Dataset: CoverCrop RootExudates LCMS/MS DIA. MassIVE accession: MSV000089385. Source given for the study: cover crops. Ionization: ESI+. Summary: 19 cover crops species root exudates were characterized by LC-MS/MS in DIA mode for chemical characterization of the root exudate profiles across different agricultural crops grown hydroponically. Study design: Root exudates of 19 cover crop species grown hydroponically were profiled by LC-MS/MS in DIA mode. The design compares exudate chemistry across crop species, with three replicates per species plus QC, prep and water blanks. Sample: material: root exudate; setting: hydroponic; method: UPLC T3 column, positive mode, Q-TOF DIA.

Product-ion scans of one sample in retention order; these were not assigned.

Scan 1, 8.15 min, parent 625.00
Minor [≤ 5 %]:
487.289; 265.145; 177.128; 279.094; 381.167
Intermediate [5–25 %]:
412.203; 152.071; 561.360; 134.061; 222.128; 205.123; 563.374
Dominant [> 25 %]:
411.200

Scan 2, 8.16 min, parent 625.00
Minor [≤ 5 %]:
222.128; 381.169; 265.145; 177.127
Intermediate [5–25 %]:
412.203; 152.071; 561.361; 134.061; 487.287; 205.123; 563.376
Dominant [> 25 %]:
411.200

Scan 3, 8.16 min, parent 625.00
Minor [≤ 5 %]:
563.375; 205.123; 236.202; 222.128; 265.146; 279.094
Intermediate [5–25 %]:
412.203; 152.070; 561.361; 134.061; 487.289; 381.168
Dominant [> 25 %]:
411.199

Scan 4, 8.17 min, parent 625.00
Minor [≤ 5 %]:
279.093; 236.201; 201.048
Intermediate [5–25 %]:
412.203; 561.362; 152.070; 487.289; 495.272; 134.061; 563.375; 262.082; 236.144; 381.168
Dominant [> 25 %]:
411.199

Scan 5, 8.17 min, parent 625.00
Intermediate [5–25 %]:
412.203; 561.361; 495.274; 487.288; 262.081; 152.069; 236.144; 371.184; 279.094; 563.375; 84.960; 236.202; 201.047
Dominant [> 25 %]:
411.199

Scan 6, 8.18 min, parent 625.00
Intermediate [5–25 %]:
412.203; 561.360; 262.082; 495.276; 371.183; 487.289; 279.094; 236.144; 201.048; 236.201; 520.135; 563.376; 84.960
Dominant [> 25 %]:
411.199

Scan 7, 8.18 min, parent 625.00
Intermediate [5–25 %]:
412.202; 561.360; 371.183; 310.180; 262.082; 520.135; 487.288; 279.093; 236.144; 236.201; 201.047; 84.960; 495.273
Dominant [> 25 %]:
411.199

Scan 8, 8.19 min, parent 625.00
Intermediate [5–25 %]:
412.203; 561.361; 371.183; 520.135; 262.081; 279.094; 487.289; 236.201; 201.047; 84.960; 248.202; 423.199
Dominant [> 25 %]:
411.199; 310.181

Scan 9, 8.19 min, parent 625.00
Intermediate [5–25 %]:
371.184; 561.361; 412.203; 520.135; 262.082; 311.185; 279.094; 236.202; 201.048; 423.199; 487.289; 84.960
Dominant [> 25 %]:
411.199; 310.181

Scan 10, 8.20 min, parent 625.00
Intermediate [5–25 %]:
561.361; 412.203; 262.082; 311.185; 371.183; 520.136; 91.055; 304.300; 279.093; 236.201; 201.047; 84.960
Dominant [> 25 %]:
411.199; 310.181

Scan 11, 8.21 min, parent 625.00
Intermediate [5–25 %]:
304.301; 479.313; 412.204; 561.361; 311.186; 262.082; 91.055; 520.136; 236.202; 201.047; 279.094; 371.184
Dominant [> 25 %]:
411.200; 310.181

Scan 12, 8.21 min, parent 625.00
Intermediate [5–25 %]:
412.203; 91.054; 561.361; 262.082; 311.186; 520.136; 279.094; 236.202; 212.239; 248.202
Dominant [> 25 %]:
411.200; 310.181; 479.314; 304.301

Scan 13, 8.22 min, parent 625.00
Intermediate [5–25 %]:
412.204; 304.301; 262.081; 91.054; 561.360; 236.201; 279.093; 480.317; 84.960; 201.047; 212.238
Dominant [> 25 %]:
411.200; 310.181; 479.313

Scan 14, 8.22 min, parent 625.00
Intermediate [5–25 %]:
412.204; 262.082; 458.179; 304.301; 480.318; 236.202; 91.055; 279.093; 201.047; 84.960; 333.205
Dominant [> 25 %]:
411.200; 479.313; 310.181

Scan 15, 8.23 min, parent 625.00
Intermediate [5–25 %]:
412.204; 262.082; 458.180; 310.181; 236.202; 279.093; 339.184; 201.047; 84.960; 333.206; 561.360; 480.317
Dominant [> 25 %]:
411.200; 479.314

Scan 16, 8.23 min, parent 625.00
Intermediate [5–25 %]:
412.203; 479.313; 262.082; 339.183; 458.179; 279.094; 236.201; 201.047; 333.205; 84.960; 248.201; 251.134; 310.181
Dominant [> 25 %]:
411.199

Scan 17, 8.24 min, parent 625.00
Intermediate [5–25 %]:
339.184; 412.203; 262.082; 479.313; 236.202; 279.093; 458.180; 201.048; 333.205; 533.331; 84.960; 248.202; 359.220
Dominant [> 25 %]:
411.200

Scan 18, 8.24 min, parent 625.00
Intermediate [5–25 %]:
412.202; 262.082; 236.201; 279.093; 533.330; 201.048; 84.960; 479.313; 248.201; 163.112; 359.219; 458.179
Dominant [> 25 %]:
411.199; 339.182

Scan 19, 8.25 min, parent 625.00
Intermediate [5–25 %]:
412.203; 262.082; 533.329; 279.094; 236.201; 84.960; 201.047; 248.202; 333.205; 163.112; 359.219; 191.107
Dominant [> 25 %]:
411.200; 339.181

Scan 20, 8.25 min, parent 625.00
Intermediate [5–25 %]:
412.203; 262.082; 533.330; 236.202; 279.094; 371.184; 337.106; 84.960; 201.047; 248.202; 333.205; 163.112
Dominant [> 25 %]:
411.199; 339.181

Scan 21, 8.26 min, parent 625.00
Intermediate [5–25 %]:
412.203; 371.184; 533.330; 262.082; 337.106; 279.094; 201.047; 236.202; 84.960; 248.201; 333.205; 163.112
Dominant [> 25 %]:
411.200; 339.180

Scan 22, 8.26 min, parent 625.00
Intermediate [5–25 %]:
412.203; 533.330; 371.183; 339.180; 262.081; 279.093; 337.106; 201.047; 84.960; 236.202; 458.179; 248.202; 343.152
Dominant [> 25 %]:
411.199

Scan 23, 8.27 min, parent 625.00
Intermediate [5–25 %]:
533.330; 371.184; 412.203; 262.082; 339.181; 458.180; 279.093; 84.960; 201.047; 236.201; 337.105; 248.202; 343.151
Dominant [> 25 %]:
411.200

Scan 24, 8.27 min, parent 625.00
Intermediate [5–25 %]:
533.329; 262.082; 371.183; 412.202; 339.182; 279.093; 458.178; 84.960; 236.201; 201.047; 248.201; 163.112; 343.153
Dominant [> 25 %]:
411.199

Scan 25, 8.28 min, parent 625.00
Intermediate [5–25 %]:
412.203; 339.182; 371.183; 279.093; 201.048; 458.178; 236.201; 84.960; 337.235; 469.233; 248.201
Dominant [> 25 %]:
411.200; 533.330; 262.082

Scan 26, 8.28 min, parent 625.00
Intermediate [5–25 %]:
412.203; 279.093; 201.047; 469.233; 84.960; 236.201; 248.202; 371.182; 227.069; 337.235
Dominant [> 25 %]:
411.199; 533.329; 339.182; 262.082

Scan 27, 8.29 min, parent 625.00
Intermediate [5–25 %]:
84.960; 469.231; 236.202; 201.047; 337.234; 412.203; 227.069; 248.201; 534.333
Dominant [> 25 %]:
411.199; 533.330; 339.181; 262.082; 279.093

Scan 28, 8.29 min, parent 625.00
Intermediate [5–25 %]:
248.202; 534.333; 238.160
Dominant [> 25 %]:
411.200; 533.330; 339.181; 262.082; 84.960; 279.094; 497.237; 236.201; 201.047; 469.232; 341.209

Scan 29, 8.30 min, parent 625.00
Intermediate [5–25 %]:
248.201; 534.332; 238.159
Dominant [> 25 %]:
411.199; 533.330; 339.180; 497.237; 279.093; 262.081; 201.047; 341.208; 236.202; 84.960; 479.313

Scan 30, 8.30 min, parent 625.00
Intermediate [5–25 %]:
84.960; 236.201; 262.082; 315.152; 201.047; 210.087; 479.314; 248.202
Dominant [> 25 %]:
411.200; 533.330; 339.180; 497.237; 341.209; 279.094

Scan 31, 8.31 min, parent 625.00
Intermediate [5–25 %]:
279.094; 236.202; 84.960; 412.203; 210.087; 467.313; 459.258; 201.047; 262.082
Dominant [> 25 %]:
411.199; 533.330; 497.236; 315.154; 339.179

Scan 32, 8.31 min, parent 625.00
Intermediate [5–25 %]:
279.094; 459.259; 84.960; 236.202; 201.047; 412.203; 210.087; 262.081; 467.313
Dominant [> 25 %]:
411.199; 533.329; 497.237; 315.155; 233.118

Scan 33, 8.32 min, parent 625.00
Intermediate [5–25 %]:
458.178; 84.960; 210.087; 262.082; 201.047; 236.202; 412.202
Dominant [> 25 %]:
411.199; 533.330; 233.118; 497.237; 315.153; 459.257; 279.094

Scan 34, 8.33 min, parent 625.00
Intermediate [5–25 %]:
236.202; 210.087; 467.314
Dominant [> 25 %]:
411.199; 233.118; 533.330; 497.236; 458.179; 315.154; 459.256; 262.082; 279.094; 201.047; 84.960

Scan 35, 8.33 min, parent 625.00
Intermediate [5–25 %]:
248.201
Dominant [> 25 %]:
233.118; 411.200; 533.330; 458.179; 497.237; 459.257; 262.081; 279.093; 315.154; 201.047; 84.960; 236.202; 210.087

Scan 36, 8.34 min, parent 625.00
Dominant [> 25 %]:
458.180; 533.330; 233.118; 497.238; 411.200; 459.256; 279.094; 210.088; 201.047; 262.082; 372.143; 84.960; 236.202; 248.202

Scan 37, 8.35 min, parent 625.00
Dominant [> 25 %]:
372.143; 533.330; 497.236; 458.179; 233.118; 459.257; 411.200; 279.094; 210.087; 236.202; 201.046; 84.960; 341.210; 262.081

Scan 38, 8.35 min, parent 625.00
Intermediate [5–25 %]:
411.199; 458.179; 84.960; 236.202; 262.081; 373.146; 233.118
Dominant [> 25 %]:
372.142; 497.236; 533.329; 210.088; 279.094; 201.048; 459.257

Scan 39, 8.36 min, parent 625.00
Intermediate [5–25 %]:
373.146; 84.960; 279.093; 236.202; 459.257; 411.200; 201.047; 110.034; 152.064
Dominant [> 25 %]:
372.142; 497.237; 210.087; 351.160; 533.330

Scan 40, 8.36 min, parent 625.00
Intermediate [5–25 %]:
373.145; 279.094; 329.174; 201.047; 84.960; 152.063; 110.034; 411.200; 498.239
Dominant [> 25 %]:
372.142; 351.159; 497.236; 210.087; 533.330

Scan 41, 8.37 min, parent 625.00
Intermediate [5–25 %]:
352.161; 533.330; 373.146; 279.094; 458.179; 201.047; 498.239; 84.960; 236.202
Dominant [> 25 %]:
351.158; 372.142; 497.237; 210.088; 329.175

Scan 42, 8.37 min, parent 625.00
Intermediate [5–25 %]:
329.175; 352.161; 210.087; 458.179; 533.330; 279.094; 498.241; 201.047; 373.146; 339.179; 236.203
Dominant [> 25 %]:
351.158; 372.142; 497.236

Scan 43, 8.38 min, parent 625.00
Intermediate [5–25 %]:
497.236; 372.142; 352.161; 458.179; 210.087; 412.321; 533.329; 279.094; 339.180; 201.048; 84.960; 330.178
Dominant [> 25 %]:
351.157; 329.175

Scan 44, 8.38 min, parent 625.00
Intermediate [5–25 %]:
352.161; 497.237; 412.322; 458.180; 372.142; 533.331; 210.087; 201.047; 84.960; 279.094; 339.181; 236.202
Dominant [> 25 %]:
351.158; 329.175

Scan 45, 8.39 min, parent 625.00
Intermediate [5–25 %]:
352.161; 412.322; 497.237; 458.180; 279.094; 84.960; 339.183; 201.048; 533.331; 236.202; 372.142; 621.419
Dominant [> 25 %]:
351.158; 329.175

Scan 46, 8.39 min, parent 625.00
Intermediate [5–25 %]:
352.161; 497.236; 412.321; 201.047; 279.094; 84.960; 621.418; 339.183; 236.202; 256.170; 458.179
Dominant [> 25 %]:
351.158; 429.189; 329.175

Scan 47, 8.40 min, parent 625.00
Intermediate [5–25 %]:
430.193; 497.236; 279.094; 329.176; 84.960; 201.047; 621.418; 256.171; 352.161; 173.060; 339.185; 236.201
Dominant [> 25 %]:
429.189; 351.158

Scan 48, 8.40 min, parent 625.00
Minor [≤ 5 %]:
105.034; 248.201
Intermediate [5–25 %]:
430.193; 351.158; 173.060; 497.237; 279.095; 621.418; 201.047; 84.960; 256.170; 236.202; 339.185
Dominant [> 25 %]:
429.189

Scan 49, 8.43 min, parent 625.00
Minor [≤ 5 %]:
279.094; 84.960; 105.034; 201.047
Intermediate [5–25 %]:
430.192; 497.236; 621.419; 173.060; 210.087; 372.143
Dominant [> 25 %]:
429.189

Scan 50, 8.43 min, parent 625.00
Minor [≤ 5 %]:
110.035
Intermediate [5–25 %]:
430.192; 210.087; 621.418; 372.143; 173.060; 201.047; 498.241; 279.094; 84.960; 236.202; 248.202
Dominant [> 25 %]:
429.189; 497.237

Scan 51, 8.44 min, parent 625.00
Intermediate [5–25 %]:
430.192; 498.240; 279.094; 201.047; 372.142; 173.060; 84.960; 236.202; 622.422; 351.181
Dominant [> 25 %]:
429.189; 497.236; 210.087; 621.418

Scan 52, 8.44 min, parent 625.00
Intermediate [5–25 %]:
430.192; 498.240; 279.094; 201.047; 84.960; 622.421; 250.159; 173.059; 236.144; 351.182
Dominant [> 25 %]:
429.189; 497.236; 210.087; 621.419

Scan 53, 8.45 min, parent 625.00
Intermediate [5–25 %]:
430.192; 621.419; 210.087; 173.060; 498.240; 279.094; 201.047; 250.159; 622.422; 221.121; 236.143; 84.960
Dominant [> 25 %]:
429.188; 497.236

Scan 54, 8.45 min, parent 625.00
Minor [≤ 5 %]:
250.160; 236.144; 622.423; 221.121; 279.094; 201.047
Intermediate [5–25 %]:
430.192; 497.236; 621.418; 173.059; 210.087; 105.034
Dominant [> 25 %]:
429.189

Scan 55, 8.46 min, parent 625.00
Minor [≤ 5 %]:
210.087; 515.263; 622.421
Intermediate [5–25 %]:
430.193; 621.419; 173.060; 497.237; 105.034
Dominant [> 25 %]:
429.189

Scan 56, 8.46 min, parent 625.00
Minor [≤ 5 %]:
622.422
Intermediate [5–25 %]:
430.192; 621.419; 173.060; 423.199; 515.263; 497.236; 105.034
Dominant [> 25 %]:
429.189

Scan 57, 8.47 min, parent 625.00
Minor [≤ 5 %]:
497.236; 372.142
Intermediate [5–25 %]:
430.192; 621.419; 423.200; 515.264; 173.060; 622.423; 105.034
Dominant [> 25 %]:
429.189

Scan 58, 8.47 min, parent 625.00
Minor [≤ 5 %]:
516.266; 279.094; 201.047
Intermediate [5–25 %]:
430.192; 515.263; 173.060; 622.422; 424.203; 105.034; 497.236; 372.143
Dominant [> 25 %]:
429.189; 423.199; 621.419

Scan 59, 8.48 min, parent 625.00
Intermediate [5–25 %]:
430.192; 424.203; 622.423; 497.237; 173.059; 279.095; 210.087; 201.047; 516.266; 84.960
Dominant [> 25 %]:
429.189; 423.199; 621.419; 515.264

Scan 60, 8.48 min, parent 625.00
Intermediate [5–25 %]:
424.203; 515.263; 622.422; 430.192; 425.212; 497.236; 210.087; 201.048; 279.094; 84.960; 203.107
Dominant [> 25 %]:
423.199; 429.189; 621.419
